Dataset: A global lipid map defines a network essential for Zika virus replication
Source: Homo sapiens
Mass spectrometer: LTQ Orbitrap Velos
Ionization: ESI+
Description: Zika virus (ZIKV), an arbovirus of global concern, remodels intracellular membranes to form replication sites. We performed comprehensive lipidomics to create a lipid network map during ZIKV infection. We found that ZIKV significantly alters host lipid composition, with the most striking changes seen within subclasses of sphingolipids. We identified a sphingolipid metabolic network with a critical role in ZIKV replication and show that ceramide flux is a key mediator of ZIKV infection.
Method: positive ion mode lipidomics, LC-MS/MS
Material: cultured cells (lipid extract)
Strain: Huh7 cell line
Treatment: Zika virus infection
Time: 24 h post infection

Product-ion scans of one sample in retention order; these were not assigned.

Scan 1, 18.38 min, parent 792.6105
184.0457 ... 29
609.5015 ... 38
623.5503 ... 36
651.5691 ... 112
732.6999 ... 34
733.6039 ... 314
734.5619 ... 1000
754.6146 ... 105

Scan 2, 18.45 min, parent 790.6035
99.1200 ... 59
105.0821 ... 64
111.0478 ... 60
184.0731 ... 1000
228.8908 ... 61
262.2516 ... 159
390.9381 ... 57
408.3958 ... 63
441.0468 ... 57
499.7286 ... 59
560.7477 ... 57
568.8864 ... 55
649.5226 ... 164
706.2830 ... 67

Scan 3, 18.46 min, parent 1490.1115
732.5770 ... 909
733.2696 ... 29
746.6615 ... 133
758.5977 ... 1000
772.6265 ... 144
915.7122 ... 39
941.6445 ... 50
1431.1346 ... 60

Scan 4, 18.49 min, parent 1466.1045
732.5720 ... 604
733.6084 ... 1000
734.5881 ... 575
746.6100 ... 84
747.6508 ... 140
748.6055 ... 90
915.6764 ... 24
916.7036 ... 57
917.6621 ... 48
1407.1417 ... 59

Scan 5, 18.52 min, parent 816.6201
629.5510 ... 122
630.4927 ... 119
631.5183 ... 849
675.4878 ... 344
756.6994 ... 39
757.5677 ... 59
758.5613 ... 1000

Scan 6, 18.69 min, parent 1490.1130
732.5775 ... 878
746.5713 ... 148
758.5736 ... 1000
772.6261 ... 139
915.6158 ... 61
941.6108 ... 56
1431.1737 ... 56

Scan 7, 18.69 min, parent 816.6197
476.2930 ... 31
478.3465 ... 26
629.6240 ... 134
630.5905 ... 114
631.5770 ... 1000
675.5894 ... 345
756.6160 ... 42
757.7030 ... 29
758.6033 ... 812
798.7071 ... 28

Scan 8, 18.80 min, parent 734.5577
184.0494 ... 1000
185.0439 ... 273
186.0376 ... 105

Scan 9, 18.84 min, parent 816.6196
629.6292 ... 26
630.6663 ... 49
631.6525 ... 157
675.5339 ... 1000
758.6033 ... 595

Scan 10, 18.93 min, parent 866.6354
540.5067 ... 84
541.6387 ... 91
542.6268 ... 179
681.6718 ... 144
704.6443 ... 37
725.5772 ... 115
781.6509 ... 37
808.5808 ... 1000

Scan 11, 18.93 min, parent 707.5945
124.9997 ... 24
184.0732 ... 1000
185.0768 ... 253
186.0775 ... 104

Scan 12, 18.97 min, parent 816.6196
629.7707 ... 41
630.8850 ... 79
631.6226 ... 136
675.5208 ... 488
758.5874 ... 1000

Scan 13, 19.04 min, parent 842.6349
655.5203 ... 53
656.5861 ... 41
657.5610 ... 459
701.5223 ... 204
783.5288 ... 66
784.6525 ... 1000

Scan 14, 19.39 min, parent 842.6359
656.6152 ... 25
657.6679 ... 179
701.5324 ... 1000
784.6352 ... 230

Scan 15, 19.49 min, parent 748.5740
124.9997 ... 22
184.0732 ... 1000
185.0769 ... 234
186.0775 ... 104

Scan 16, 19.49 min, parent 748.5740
184.0879 ... 1000
185.0739 ... 241
186.0847 ... 92
364.2631 ... 219
385.2475 ... 102
624.5458 ... 87
730.5460 ... 25

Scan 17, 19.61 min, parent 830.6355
146.9817 ... 521
184.0734 ... 272
274.1370 ... 56
390.4347 ... 55
406.0813 ... 64
460.3335 ... 55
483.2171 ... 152
504.3464 ... 88
611.0850 ... 54
625.5178 ... 215
632.0982 ... 57
647.4987 ... 1000
771.4855 ... 123
816.1286 ... 62

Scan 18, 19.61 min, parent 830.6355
478.2897 ... 22
504.3326 ... 22
631.5944 ... 44
644.9770 ... 53
645.6149 ... 85
647.4834 ... 154
689.4118 ... 116
743.4554 ... 44
770.6030 ... 49
771.4836 ... 1000
772.5998 ... 359
787.4268 ... 140

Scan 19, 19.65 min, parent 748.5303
183.9961 ... 245
185.0111 ... 57
186.0255 ... 28
266.2758 ... 35
364.2123 ... 1000
385.2818 ... 367
607.4968 ... 25
730.4749 ... 150

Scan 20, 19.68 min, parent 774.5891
184.0459 ... 1000
185.0446 ... 234
186.0546 ... 63
385.2607 ... 110
390.2684 ... 338
649.5345 ... 30
650.5375 ... 78
756.5771 ... 50

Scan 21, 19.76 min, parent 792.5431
95.0854 ... 35
109.1011 ... 22
119.0855 ... 25
133.1012 ... 22
184.0733 ... 1000
203.1795 ... 29
264.2687 ... 32
365.3053 ... 129
607.5579 ... 20
651.5347 ... 169

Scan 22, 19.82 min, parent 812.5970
184.0733 ... 1000
185.0769 ... 196
186.0777 ... 60
207.9981 ... 214
605.5506 ... 54
627.5316 ... 31

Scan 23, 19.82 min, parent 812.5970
184.0366 ... 557
185.0377 ... 134
186.1838 ... 30
207.9662 ... 167
605.5908 ... 131
627.5743 ... 1000
714.6744 ... 78
725.5817 ... 120
753.6913 ... 22
754.6410 ... 107

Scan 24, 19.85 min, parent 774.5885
184.0609 ... 1000
185.0679 ... 257
186.0505 ... 59
390.2838 ... 83
649.5625 ... 64
650.5695 ... 108

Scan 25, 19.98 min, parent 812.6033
184.0872 ... 1000
185.0673 ... 191
186.0658 ... 35
207.9626 ... 32
605.5936 ... 35
627.5856 ... 45
725.5695 ... 31
812.6025 ... 122

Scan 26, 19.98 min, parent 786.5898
184.0402 ... 1000
185.0325 ... 211
186.0768 ... 53
786.5963 ... 102

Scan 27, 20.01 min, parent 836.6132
184.0278 ... 1000
184.8862 ... 35
651.5311 ... 132
749.5115 ... 22
776.6060 ... 25
777.4985 ... 43

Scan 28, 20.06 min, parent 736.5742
184.0733 ... 1000
185.0769 ... 252
186.0776 ... 105

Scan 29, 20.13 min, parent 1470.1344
734.5905 ... 621
735.5730 ... 1000
736.5794 ... 576
748.5944 ... 86
749.6290 ... 178
750.6910 ... 84
917.6716 ... 33
918.6736 ... 68
919.6969 ... 46
1411.1477 ... 58

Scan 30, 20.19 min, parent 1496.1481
734.5788 ... 582
735.5969 ... 870
736.5959 ... 398
748.6910 ... 84
749.6953 ... 125
750.5958 ... 82
760.5712 ... 580
761.6130 ... 1000
762.5914 ... 478
774.5930 ... 83
775.5850 ... 170
776.6351 ... 71
944.6848 ... 61
1437.1884 ... 119

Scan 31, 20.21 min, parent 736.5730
184.0732 ... 1000
185.0768 ... 250
186.0775 ... 103

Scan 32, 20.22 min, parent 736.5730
184.0367 ... 1000
185.0445 ... 263
186.0541 ... 104

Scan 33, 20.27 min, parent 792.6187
184.0615 ... 85
504.4009 ... 24
605.6505 ... 22
606.6252 ... 46
607.6216 ... 238
651.5745 ... 1000
733.6799 ... 20
734.6396 ... 345

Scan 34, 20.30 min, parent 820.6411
184.0364 ... 53
635.8693 ... 23
637.5679 ... 148
651.7077 ... 145
677.5977 ... 43
678.7980 ... 98
679.6379 ... 844
733.4203 ... 22
761.5495 ... 879
762.6385 ... 1000
782.6390 ... 904
783.6669 ... 316

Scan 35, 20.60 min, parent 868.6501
504.3375 ... 123
586.4210 ... 30
603.6437 ... 24
683.7097 ... 78
808.6299 ... 126
810.6014 ... 1000

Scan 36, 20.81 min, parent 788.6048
184.0374 ... 1000
185.0125 ... 220
186.0143 ... 54

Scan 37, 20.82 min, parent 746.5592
184.0732 ... 1000
185.0768 ... 104
265.2524 ... 23
266.2560 ... 34
603.5350 ... 70
604.5383 ... 89
605.5412 ... 760

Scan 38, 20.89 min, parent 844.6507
659.7400 ... 178
703.5826 ... 866
704.2305 ... 21
786.6738 ... 1000

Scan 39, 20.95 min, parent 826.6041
119.0856 ... 32
131.0848 ... 25
147.1173 ... 25
151.9470 ... 24
184.0732 ... 769
185.0765 ... 163
186.0773 ... 49
203.1802 ... 77
330.2806 ... 58
341.3049 ... 461
395.3131 ... 44
429.9013 ... 28
627.5342 ... 1000
751.7623 ... 25

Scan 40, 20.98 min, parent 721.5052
184.0251 ... 152
184.9790 ... 76
342.4206 ... 30
574.7722 ... 62
575.6898 ... 26
576.7120 ... 48
577.6702 ... 20
578.6456 ... 332
579.9576 ... 176
580.6733 ... 1000
606.7363 ... 67
631.6184 ... 51
703.3589 ... 75
704.5085 ... 56

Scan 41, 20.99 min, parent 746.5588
184.0732 ... 432
185.0774 ... 30
265.2529 ... 39
266.2557 ... 29
603.5311 ... 89
604.5379 ... 123
605.5412 ... 1000

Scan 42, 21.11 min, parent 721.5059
101.8599 ... 51
132.9415 ... 55
184.0733 ... 1000
185.0774 ... 288
186.0779 ... 160
203.0169 ... 50
218.0087 ... 52
321.6856 ... 57
421.0815 ... 61
478.9073 ... 66
509.0838 ... 60
580.5341 ... 175
603.5055 ... 87
703.6761 ... 66

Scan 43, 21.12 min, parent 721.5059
184.0875 ... 228
185.1441 ... 127
186.1962 ... 29
280.2986 ... 26
480.4517 ... 31
566.5775 ... 29
577.7146 ... 74
578.6290 ... 302
579.6578 ... 256
580.6345 ... 1000
596.6463 ... 20
597.5822 ... 31

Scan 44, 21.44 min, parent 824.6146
184.0043 ... 1000
538.3865 ... 25
641.5596 ... 74
644.6716 ... 65
662.5638 ... 23
742.6617 ... 22
764.6432 ... 101
765.5340 ... 425
781.5038 ... 53

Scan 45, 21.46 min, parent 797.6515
183.9995 ... 849
184.9507 ... 33
613.5202 ... 119
614.5059 ... 110
655.6064 ... 100
656.5516 ... 1000
737.4810 ... 675
738.4730 ... 639
755.4791 ... 48
779.6018 ... 146

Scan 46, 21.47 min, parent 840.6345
183.9786 ... 1000
185.0474 ... 280
185.9985 ... 99
207.8863 ... 24
633.6860 ... 21
641.5271 ... 38
655.5345 ... 667
742.6021 ... 23
753.5478 ... 38
780.5195 ... 31
781.5710 ... 113
782.5207 ... 582
784.5496 ... 42
797.5813 ... 21

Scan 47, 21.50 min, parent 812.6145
184.0042 ... 1000
207.8976 ... 69
528.3392 ... 33
605.5219 ... 49
627.5297 ... 617
714.5811 ... 29
725.4682 ... 50
752.5173 ... 84
753.5320 ... 77
794.6274 ... 41

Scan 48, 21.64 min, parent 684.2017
147.0656 ... 93
149.0448 ... 300
207.0323 ... 88
221.0843 ... 476
225.0428 ... 294
239.0948 ... 153
281.0509 ... 203
285.0094 ... 180
299.0615 ... 155
341.0177 ... 1000
355.0699 ... 742
359.0283 ... 833
400.9845 ... 168
429.0883 ... 442

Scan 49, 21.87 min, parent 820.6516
184.0879 ... 100
504.6107 ... 43
635.6285 ... 75
637.5339 ... 32
665.1367 ... 47
679.5393 ... 1000
760.8932 ... 42
761.6141 ... 438
762.7294 ... 859
777.0049 ... 50
777.6915 ... 150
784.7254 ... 28
802.7607 ... 25

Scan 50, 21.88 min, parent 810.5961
146.9818 ... 1000
184.0733 ... 71
467.2531 ... 43
605.5499 ... 496
626.5734 ... 28
627.5312 ... 770
751.5234 ... 289
810.5984 ... 127

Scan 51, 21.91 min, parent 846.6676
183.9810 ... 47
478.3818 ... 76
504.4004 ... 29
506.4464 ... 59
562.3791 ... 56
661.6390 ... 113
704.2599 ... 94
705.6364 ... 480
786.7355 ... 106
787.6917 ... 241
788.6826 ... 1000
800.6042 ... 50
803.6577 ... 52
816.7054 ... 48

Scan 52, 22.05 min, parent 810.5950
146.9818 ... 760
184.0732 ... 54
467.2531 ... 38
605.5501 ... 378
627.5314 ... 1000
751.5237 ... 787
810.5981 ... 544

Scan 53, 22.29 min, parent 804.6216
124.9997 ... 24
184.0733 ... 1000
185.0769 ... 164
186.0778 ... 43
605.5498 ... 397
804.6313 ... 46

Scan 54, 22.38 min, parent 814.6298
184.0287 ... 1000
184.9613 ... 51
186.1049 ... 21
629.5435 ... 256
754.5724 ... 48
755.6571 ... 34
795.7880 ... 24
796.6968 ... 27
814.6232 ... 105

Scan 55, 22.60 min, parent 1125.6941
206.2322 ... 62
312.8069 ... 51
373.9344 ... 58
389.8323 ... 53
479.1107 ... 53
622.6592 ... 50
746.0647 ... 59
764.6045 ... 56
787.3309 ... 493
843.3932 ... 1000
899.4557 ... 738
955.5153 ... 406
1011.5823 ... 113
1125.7024 ... 92

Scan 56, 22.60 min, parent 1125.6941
805.7086 ... 44
813.4673 ... 39
835.5098 ... 38
843.4937 ... 50
899.5244 ... 474
955.5175 ... 1000
1011.5749 ... 939
1012.4665 ... 35
1040.4092 ... 37
1043.6261 ... 37
1057.6705 ... 51
1066.5135 ... 37
1067.6040 ... 179
1107.7319 ... 65

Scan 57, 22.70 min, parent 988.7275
463.1199 ... 158
646.7066 ... 519
821.8401 ... 603
835.5572 ... 227
848.7612 ... 206
903.6039 ... 289
906.6223 ... 513
914.1664 ... 120
928.6282 ... 290
929.6974 ... 404
931.0980 ... 262
968.7488 ... 115
970.6722 ... 1000
971.7809 ... 520

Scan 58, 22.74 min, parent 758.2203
147.0656 ... 186
149.0448 ... 714
184.0732 ... 875
221.0842 ... 583
225.0428 ... 369
239.0948 ... 182
281.0508 ... 1000
299.0615 ... 875
341.0175 ... 755
344.9765 ... 194
355.0696 ... 495
359.0282 ... 660
415.0365 ... 609
429.0887 ... 161

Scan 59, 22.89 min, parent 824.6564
184.0042 ... 1000
538.3934 ... 22
641.6043 ... 31
683.5992 ... 918
764.6475 ... 226
765.5740 ... 354

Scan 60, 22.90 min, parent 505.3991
253.0171 ... 43
339.2758 ... 40
367.3928 ... 33
403.4518 ... 39
417.5063 ... 37
424.8563 ... 32
431.5146 ... 64
433.5219 ... 33
445.4489 ... 46
447.2443 ... 110
477.7201 ... 37
487.4957 ... 1000
488.5104 ... 128
497.0225 ... 91

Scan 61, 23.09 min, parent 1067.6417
787.3323 ... 101
843.3928 ... 626
899.4553 ... 874
955.5176 ... 1000
1011.5800 ... 225

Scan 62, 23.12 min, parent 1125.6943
763.0758 ... 32
767.0507 ... 29
777.8047 ... 37
801.8613 ... 29
809.4448 ... 24
843.6138 ... 57
983.9245 ... 22
994.7051 ... 42
1011.6014 ... 71
1057.6080 ... 48
1067.6705 ... 1000
1068.6930 ... 29
1075.2048 ... 38
1108.0109 ... 89

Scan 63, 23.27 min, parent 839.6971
183.9590 ... 1000
656.6192 ... 57
779.7413 ... 112
780.6002 ... 387
821.6930 ... 247

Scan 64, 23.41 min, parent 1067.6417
843.3923 ... 32
899.4554 ... 193
955.5173 ... 1000
1011.5801 ... 132

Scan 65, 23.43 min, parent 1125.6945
475.2791 ... 128
639.7720 ... 84
772.5254 ... 100
809.8754 ... 113
837.8417 ... 112
963.5728 ... 237
1043.7799 ... 82
1066.0250 ... 159
1067.6957 ... 1000
1068.4677 ... 107
1076.6775 ... 75
1078.7078 ... 77
1107.0026 ... 75
1107.8854 ... 171

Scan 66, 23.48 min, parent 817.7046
184.0090 ... 1000
185.0128 ... 287
185.9978 ... 91
774.5908 ... 26
799.6802 ... 123

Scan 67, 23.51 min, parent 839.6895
146.9819 ... 340
147.9852 ... 27
184.0734 ... 350
633.6356 ... 24
634.6417 ... 77
654.6157 ... 109
655.6187 ... 372
656.6226 ... 1000
779.6108 ... 138
780.6143 ... 608
839.6866 ... 59

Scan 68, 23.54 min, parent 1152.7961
779.5082 ... 355
818.4117 ... 294
826.4921 ... 296
835.7160 ... 417
836.7007 ... 1000
838.9037 ... 471
1070.8170 ... 308
1076.9456 ... 266
1088.1953 ... 327
1090.5570 ... 360
1092.7502 ... 359
1093.9083 ... 418
1123.7388 ... 358
1134.9607 ... 999

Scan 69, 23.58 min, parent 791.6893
184.0411 ... 1000
185.0438 ... 222
186.0918 ... 83
606.6921 ... 20
666.6803 ... 347
667.6738 ... 305
772.7565 ... 39
773.7759 ... 86

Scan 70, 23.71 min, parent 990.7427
648.7535 ... 159
666.7554 ... 62
823.6605 ... 1000
824.6110 ... 66
837.8671 ... 70
850.7753 ... 111
905.6105 ... 170
908.0020 ... 78
908.7030 ... 411
930.7286 ... 85
932.6158 ... 83
972.6542 ... 377
973.5062 ... 67
990.7349 ... 956

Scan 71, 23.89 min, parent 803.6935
184.0297 ... 1000
185.0205 ... 110
784.6896 ... 28
785.7077 ... 76

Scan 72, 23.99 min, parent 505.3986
153.1076 ... 36
253.1694 ... 50
329.3191 ... 64
392.4596 ... 38
431.3567 ... 86
433.4446 ... 45
445.1821 ... 41
447.2412 ... 180
469.5532 ... 117
477.5002 ... 47
486.5549 ... 38
487.5186 ... 1000
496.4823 ... 45
497.1403 ... 88

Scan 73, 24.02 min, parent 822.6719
183.9982 ... 1000
548.5440 ... 24

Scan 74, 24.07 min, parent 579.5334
123.0905 ... 43
125.0490 ... 16
137.0900 ... 52
151.1428 ... 24
165.1232 ... 24
179.1574 ... 11
193.2100 ... 8
221.2308 ... 30
239.1989 ... 240
249.2440 ... 37
267.2219 ... 167
297.3690 ... 10
323.3247 ... 11
579.5304 ... 1000

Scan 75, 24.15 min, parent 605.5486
135.0698 ... 98
137.0800 ... 85
149.0914 ... 71
165.1011 ... 89
239.2463 ... 71
247.2068 ... 265
249.2290 ... 83
265.2080 ... 1000
267.2204 ... 373
293.2079 ... 253
321.2649 ... 252
341.2897 ... 359
349.2874 ... 80
531.5173 ... 171

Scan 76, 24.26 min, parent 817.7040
184.0379 ... 1000
185.0297 ... 248
186.0304 ... 89
799.7806 ... 248

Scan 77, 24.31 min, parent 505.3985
111.1484 ... 49
253.2553 ... 39
267.1534 ... 49
319.3870 ... 46
329.3832 ... 37
393.3252 ... 52
419.4043 ... 39
445.4671 ... 42
447.3838 ... 235
469.5054 ... 186
486.8520 ... 128
487.5592 ... 1000
488.4643 ... 157
496.6858 ... 58

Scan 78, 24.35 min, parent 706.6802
109.9028 ... 58
184.0730 ... 405
201.9420 ... 57
238.8754 ... 59
264.2667 ... 142
327.0794 ... 93
385.8482 ... 57
453.2181 ... 318
454.2239 ... 349
535.3869 ... 60
558.0117 ... 70
579.3596 ... 317
580.3630 ... 1000
684.6955 ... 80

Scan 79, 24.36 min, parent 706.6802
184.1756 ... 43
453.2172 ... 83
454.2929 ... 135
579.3741 ... 307
580.3819 ... 1000
581.4190 ... 207
630.6368 ... 309
646.5478 ... 20
648.5933 ... 373
688.6409 ... 117
689.5533 ... 61

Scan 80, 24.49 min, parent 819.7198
184.0306 ... 1000
185.0238 ... 237
186.0126 ... 91
801.8162 ... 117

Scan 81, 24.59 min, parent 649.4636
292.1746 ... 22
330.2178 ... 22
347.1854 ... 59
348.1618 ... 70
349.1694 ... 34
385.2238 ... 58
386.2328 ... 115
387.2328 ... 59
441.2999 ... 417
442.2914 ... 1000
443.2726 ... 627
536.2597 ... 22
592.4268 ... 275
593.3958 ... 372

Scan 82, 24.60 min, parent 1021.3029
371.2090 ... 94
672.4955 ... 87
687.5781 ... 75
709.7582 ... 71
839.7279 ... 1000
851.7656 ... 236
895.5204 ... 74
936.5178 ... 495
945.1428 ... 147
945.7438 ... 694
962.9702 ... 95
963.8025 ... 125
980.0724 ... 97
1003.1276 ... 140

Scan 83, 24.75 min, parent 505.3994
123.1395 ... 66
252.9692 ... 60
323.3521 ... 77
329.2627 ... 171
377.0301 ... 71
433.4233 ... 68
445.3658 ... 166
446.9639 ... 270
447.6647 ... 88
477.5225 ... 81
487.5332 ... 1000
488.4295 ... 126
489.3239 ... 78
496.7343 ... 146

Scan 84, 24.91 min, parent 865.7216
682.8409 ... 30
724.7009 ... 21
806.6616 ... 1000
807.7067 ... 45
847.9005 ... 23

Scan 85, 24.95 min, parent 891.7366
199.1447 ... 192
225.0388 ... 228
229.0774 ... 236
246.0190 ... 219
456.1006 ... 212
472.9501 ... 233
606.7480 ... 231
618.9597 ... 246
670.0775 ... 256
673.3434 ... 197
692.5212 ... 226
708.6614 ... 1000
832.3547 ... 188
832.6609 ... 421

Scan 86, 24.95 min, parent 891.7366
343.2977 ... 49
601.6340 ... 76
609.4911 ... 49
615.4218 ... 64
647.6970 ... 38
708.7258 ... 52
806.4854 ... 78
809.8595 ... 83
831.9086 ... 210
832.8248 ... 1000
833.6921 ... 53
848.5564 ... 56
872.8746 ... 41
873.6439 ... 36

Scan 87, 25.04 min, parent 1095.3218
479.5164 ... 547
519.4753 ... 609
669.6212 ... 451
753.3857 ... 493
758.4844 ... 575
829.8557 ... 457
923.3886 ... 819
931.9836 ... 539
980.3307 ... 587
983.6816 ... 1000
998.1436 ... 451
1027.6194 ... 683
1076.9070 ... 456
1077.7426 ... 638

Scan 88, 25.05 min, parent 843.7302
184.0087 ... 1000
825.7239 ... 308

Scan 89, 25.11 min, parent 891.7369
343.2313 ... 99
592.6266 ... 117
597.4430 ... 164
609.6074 ... 277
610.6585 ... 105
635.6042 ... 146
637.5215 ... 229
804.6772 ... 98
806.8004 ... 354
809.6541 ... 172
823.7863 ... 190
832.8207 ... 1000
833.7819 ... 195
873.3961 ... 135

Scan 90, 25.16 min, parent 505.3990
252.9234 ... 124
421.2946 ... 97
422.4270 ... 127
445.1847 ... 148
447.0747 ... 359
461.3994 ... 119
463.2525 ... 74
469.4302 ... 73
477.4711 ... 119
486.5572 ... 70
487.5720 ... 1000
488.4630 ... 153
496.7577 ... 131
497.6556 ... 111

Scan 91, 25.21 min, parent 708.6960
307.3253 ... 40
341.1710 ... 38
395.6782 ... 74
540.8152 ... 69
574.4952 ... 35
626.9825 ... 41
632.6508 ... 1000
649.9586 ... 38
650.6904 ... 1000
651.8723 ... 87
672.6356 ... 38
673.6320 ... 62
690.7896 ... 169
691.5668 ... 76
